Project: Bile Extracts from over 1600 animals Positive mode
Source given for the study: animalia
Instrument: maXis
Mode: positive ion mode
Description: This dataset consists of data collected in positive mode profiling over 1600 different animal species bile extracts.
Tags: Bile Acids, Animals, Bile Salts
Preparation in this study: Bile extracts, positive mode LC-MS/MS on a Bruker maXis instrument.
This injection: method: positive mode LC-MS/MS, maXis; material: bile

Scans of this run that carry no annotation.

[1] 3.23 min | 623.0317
strong (>30%): 477.9908 540.0052 558.0161 623.0317
medium (5-30%): 393.9704 413.9767 415.9742 455.9872 475.9936 541.0071

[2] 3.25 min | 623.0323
strong (>30%): 477.9909 540.0056 558.0193 623.0319
medium (5-30%): 393.9690 413.9761 415.9742 455.9875 475.9929 541.0054

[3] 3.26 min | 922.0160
strong (>30%): 922.0151
medium (5-30%): 135.0008 427.1852 640.6674 651.7329

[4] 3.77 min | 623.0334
strong (>30%): 477.9890 540.0061 558.0168 623.0312
medium (5-30%): 331.9516 393.9702 413.9764 415.9731 455.9867 475.9940

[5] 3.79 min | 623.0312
strong (>30%): 477.9883 540.0059 558.0183 623.0319
medium (5-30%): 331.9564 393.9724 415.9712 455.9876 475.9938 541.0078

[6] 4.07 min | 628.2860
strong (>30%): 628.2820
medium (5-30%): 610.2670 611.2812
weak (<5%): 219.9937 256.0127 279.0406 338.1692 425.3163 592.2684 625.0133

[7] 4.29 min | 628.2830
strong (>30%): 628.2831
medium (5-30%): 558.2924 610.2388 625.0361
weak (<5%): 299.0724 354.8295 356.2675 517.1779 576.2789 594.2712

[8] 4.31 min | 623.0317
strong (>30%): 477.9894 540.0055 558.0211 623.0336
medium (5-30%): 393.9706 413.9768 415.9731 455.9871 475.9936 541.0089

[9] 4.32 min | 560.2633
strong (>30%): 560.2628
weak (<5%): 95.0915 224.1593 244.0212 337.2628 504.2290 524.2421 540.2350 558.2389 558.2787

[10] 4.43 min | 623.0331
strong (>30%): 477.9885 540.0062 558.0182 623.0326
medium (5-30%): 331.9543 393.9695 413.9745 415.9688 455.9882 475.9955

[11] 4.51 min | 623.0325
strong (>30%): 477.9895 540.0062 558.0181 623.0319
medium (5-30%): 331.9533 393.9698 413.9757 415.9721 455.9871 475.9928

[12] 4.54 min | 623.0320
strong (>30%): 477.9880 540.0058 558.0148 623.0319
medium (5-30%): 393.9706 413.9792 415.9731 455.9861 475.9948 541.0063

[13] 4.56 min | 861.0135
strong (>30%): 520.3069 521.3116 538.3169 556.3304
medium (5-30%): 502.2432 502.2912 503.2987 539.3185 557.3364 574.3422

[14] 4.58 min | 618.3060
strong (>30%): 540.0093 618.3045
medium (5-30%): 226.0101 331.9535 393.9674 415.9727 455.9845 475.9948 477.9848 558.0146

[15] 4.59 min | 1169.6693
strong (>30%): 596.3232 597.3137
medium (5-30%): 520.3157 522.3112 556.3233 560.2968 578.3074 598.2720 598.3331 618.2988

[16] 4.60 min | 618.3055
strong (>30%): 540.0057 618.3051
medium (5-30%): 226.0139 331.9543 393.9722 415.9709 455.9886 475.9954 477.9882 558.0081

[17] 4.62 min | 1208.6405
strong (>30%): 618.3111
medium (5-30%): 596.3268 618.1616 619.2999 620.3176 634.2753 1191.0006 1191.6355 1192.6443 1208.6306

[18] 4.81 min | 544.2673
strong (>30%): 544.2731
medium (5-30%): 105.0773 147.0102 542.2599
weak (<5%): 135.0073 242.0194

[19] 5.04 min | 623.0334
strong (>30%): 477.9892 540.0055 623.0334
medium (5-30%): 331.9525 393.9717 413.9725 415.9694 455.9872 475.9938 558.0200

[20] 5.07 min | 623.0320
strong (>30%): 477.9886 540.0054 558.0194 623.0323
medium (5-30%): 331.9508 393.9697 413.9788 415.9731 455.9891 475.9901

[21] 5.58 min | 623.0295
strong (>30%): 477.9871 540.0043 558.0194 623.0306
medium (5-30%): 331.9539 393.9692 413.9760 415.9702 455.9846 475.9919

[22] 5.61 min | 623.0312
strong (>30%): 477.9879 540.0067 558.0187 623.0323
medium (5-30%): 351.9611 393.9705 413.9745 415.9724 455.9874 475.9890

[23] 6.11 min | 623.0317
strong (>30%): 477.9836 540.0059 558.0169 623.0328
medium (5-30%): 331.9503 393.9709 415.9658 455.9871 475.9894 541.0070

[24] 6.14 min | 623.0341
strong (>30%): 393.9690 477.9873 540.0045 558.0156 623.0322
medium (5-30%): 331.9556 413.9811 415.9670 455.9818 475.9919

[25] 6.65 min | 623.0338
strong (>30%): 477.9867 540.0034 623.0310
medium (5-30%): 331.9572 393.9719 413.9756 415.9733 455.9869 475.9910 558.0195

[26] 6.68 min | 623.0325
strong (>30%): 477.9865 540.0079 623.0340
medium (5-30%): 331.9535 393.9742 413.9781 455.9763 475.9893 541.0016 558.0207

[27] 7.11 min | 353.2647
strong (>30%): 184.0717 264.2666
medium (5-30%): 125.0025 185.0755 265.2737
weak (<5%): 184.0016 186.0826

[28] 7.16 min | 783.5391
strong (>30%): 184.0751
medium (5-30%): 146.9828 185.0741 542.4915 577.5339 578.5258 599.4959 666.4943 725.5282 726.4789

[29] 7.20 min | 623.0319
strong (>30%): 393.9741 540.0089 558.0167 623.0290
medium (5-30%): 331.9567 351.9553 415.9701 455.9883 475.9915 477.9888

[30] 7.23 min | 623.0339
strong (>30%): 477.9843 540.0056 558.0145 623.0291
medium (5-30%): 331.9515 393.9697 413.9803 415.9736 455.9878 475.9890

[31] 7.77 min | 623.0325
strong (>30%): 477.9873 540.0076 558.0179 623.0315
medium (5-30%): 393.9706 413.9754 415.9670 455.9827 475.9869 541.0069

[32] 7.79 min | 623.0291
strong (>30%): 475.9929 477.9873 540.0027 623.0292
medium (5-30%): 393.9712 413.9747 415.9721 455.9869 541.0026 558.0255

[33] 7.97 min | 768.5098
strong (>30%): 164.0156 184.0762 768.5010
medium (5-30%): 167.9804 200.9513 226.9487 339.2869 463.2269 631.4859 729.4866

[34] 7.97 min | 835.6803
strong (>30%): 184.0751
medium (5-30%): 185.0809 226.9419 226.9602 652.5758 652.6067 653.6029 654.6196 768.5059 776.5582

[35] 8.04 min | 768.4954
strong (>30%): 184.0743
medium (5-30%): 120.9670 133.1067 146.9807 164.0080 185.9908 226.9310 226.9562 625.5225 729.4995

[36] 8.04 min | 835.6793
strong (>30%): 184.0743 652.5960
medium (5-30%): 226.9528 362.9225 768.4957 769.4887 776.5904 777.5852 778.6155 835.6740

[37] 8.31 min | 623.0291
strong (>30%): 477.9855 540.0071 623.0328
medium (5-30%): 331.9550 351.9568 393.9735 415.9742 455.9952 475.9937 558.0186

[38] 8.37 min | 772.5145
strong (>30%): 184.0736
medium (5-30%): 120.9654 164.0091 200.9468 226.9528 631.4974 633.5163 729.4829 731.4966 770.4937

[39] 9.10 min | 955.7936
strong (>30%): 953.7863 955.7973
medium (5-30%): 200.9520 226.9533 349.2359 351.2359 377.2637 379.2885 671.5263 953.6295

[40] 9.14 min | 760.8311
strong (>30%): 184.0766 216.9216 226.9521
medium (5-30%): 158.9670 184.0379 185.0802 200.9564 218.9228 352.8766 420.8850

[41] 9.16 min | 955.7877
strong (>30%): 226.9523 953.7772 955.7786
medium (5-30%): 270.9774 349.2312 377.2489 379.2566 379.2868 671.5247 673.5430

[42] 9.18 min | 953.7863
strong (>30%): 953.7881
medium (5-30%): 158.9666 200.9485 226.9545 377.2626 378.2717 379.2762 672.5351 673.5467 697.5459

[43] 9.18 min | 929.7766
strong (>30%): 927.7694 929.7842
medium (5-30%): 226.9532 336.9197 349.2341 353.2628 377.2626 379.2842 673.5433 674.5547

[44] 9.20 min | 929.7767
strong (>30%): 927.7644 929.7883
medium (5-30%): 158.9615 226.9485 351.2427 353.2662 377.2612 647.5206 671.5284 672.5226

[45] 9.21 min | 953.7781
strong (>30%): 953.7802
medium (5-30%): 200.9536 226.9532 349.2232 362.9227 377.2676 671.5105 672.5308 673.5474 697.5530

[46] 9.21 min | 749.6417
strong (>30%): 381.2962 749.6396
medium (5-30%): 158.9658 200.9555 216.9209 226.9494 382.3004 705.4789 746.5222 747.5172

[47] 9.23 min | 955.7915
strong (>30%): 953.7769 955.7914
medium (5-30%): 200.9512 226.9525 349.2272 377.2691 379.2759 671.5186 673.5439 953.6354

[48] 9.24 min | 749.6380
strong (>30%): 381.2941 382.2927 749.6465
medium (5-30%): 164.0087 200.9524 226.9545 270.9807 336.9285 353.2630 747.5054

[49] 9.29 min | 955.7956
strong (>30%): 953.7798 955.7889
medium (5-30%): 226.9566 349.2337 353.2627 377.2639 671.5282 672.5304 673.5417 953.6282

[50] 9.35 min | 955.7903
strong (>30%): 953.7771 955.7886
medium (5-30%): 226.9479 310.9326 349.2206 349.2445 351.2399 377.2634 671.5154 953.6265

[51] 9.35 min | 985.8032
strong (>30%): 226.9502 985.8007
medium (5-30%): 409.2873 410.2964 412.8599 703.5647 981.7875 982.7863 983.7950 983.8197

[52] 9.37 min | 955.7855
strong (>30%): 953.7076 953.7706 955.7905
medium (5-30%): 200.9504 216.9234 226.9498 349.2268 377.2545 379.2743 671.5197

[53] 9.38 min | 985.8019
strong (>30%): 985.7990
medium (5-30%): 226.9474 409.2904 703.5593 729.5651 730.5714 981.7536 981.8166 982.7466 982.8101

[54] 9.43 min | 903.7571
strong (>30%): 226.9536 362.9207 903.7697
medium (5-30%): 158.9642 294.9391 353.2718 430.9102 647.5167 899.7523 900.7523

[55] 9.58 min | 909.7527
strong (>30%): 226.9503 909.7468
medium (5-30%): 158.9573 200.9509 294.9310 307.2200 362.9224 404.9259 430.9011 592.5300

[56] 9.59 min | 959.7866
strong (>30%): 226.9547 955.7936 956.7893 957.8027 959.7842
medium (5-30%): 351.2334 379.2747 409.2889 703.5523 957.7396

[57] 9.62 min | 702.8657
strong (>30%): 158.9641 226.9532
medium (5-30%): 184.0757 200.9567 227.9574 294.9449 362.9166
weak (<5%): 226.9028 244.9877 430.8988

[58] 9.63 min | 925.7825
strong (>30%): 226.9516 349.2380 923.7678 925.7856
medium (5-30%): 200.9486 242.9421 353.2592 446.9026 922.7259 923.7128

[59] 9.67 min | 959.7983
strong (>30%): 955.7849 956.8103 959.7960
medium (5-30%): 226.9522 379.2719 409.2856 675.5129 703.5519 957.6874 957.8205

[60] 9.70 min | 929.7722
strong (>30%): 927.7640 929.7772
medium (5-30%): 226.9520 349.2338 353.2547 643.5166 673.5425 926.7198 926.7761 927.6341
